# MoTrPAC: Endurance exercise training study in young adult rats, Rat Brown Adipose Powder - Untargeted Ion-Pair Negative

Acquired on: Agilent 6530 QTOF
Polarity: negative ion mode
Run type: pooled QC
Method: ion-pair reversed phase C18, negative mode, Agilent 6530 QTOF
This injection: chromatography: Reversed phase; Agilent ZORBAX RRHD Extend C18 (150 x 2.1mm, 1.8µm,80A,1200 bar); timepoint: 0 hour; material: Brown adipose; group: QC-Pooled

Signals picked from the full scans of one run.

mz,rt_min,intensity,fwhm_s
948.654,9.24,1.4e4,5
825.126,9.24,1.4e4,5
1159.689,9.24,1.3e4,5
712.066,9.24,1.1e4,6
865.118,9.25,5.7e4,6
289.995,9.25,3.7e4,6
654.082,9.25,3.5e4,7
443.047,9.25,2.0e4,8
1098.135,9.25,1.4e4,7
399.046,9.27,1.2e4,6
887.100,9.27,1.1e4,8
613.140,9.32,1.7e5,5
434.994,9.34,2.1e4,5
929.142,9.34,1.3e4,6
604.069,9.35,8.0e4,5
643.116,9.37,1.3e4,6
565.047,9.39,1.1e5,6
1172.128,9.40,1.7e4,4
606.075,9.42,1.3e6,6
628.056,9.42,6.8e4,6
713.033,9.42,1.3e4,6
730.091,9.45,3.8e4,7
662.102,9.45,2.4e4,7
821.122,9.45,2.1e4,7
540.054,9.45,1.6e4,13
993.114,9.45,1.5e4,5
386.034,9.47,1.4e5,6
714.118,9.50,2.2e4,6
668.113,9.54,1.2e4,7
588.075,9.55,4.1e4,6
483.015,9.57,2.1e4,6
618.086,9.59,1.7e4,6
302.996,9.64,6.9e4,5
585.075,9.65,1.5e5,5
607.058,9.65,1.4e4,5
982.991,9.67,5.0e5,3
980.016,9.67,2.5e5,4
558.064,9.67,1.5e5,6
696.107,9.67,7.3e4,7
566.123,9.67,3.4e4,6
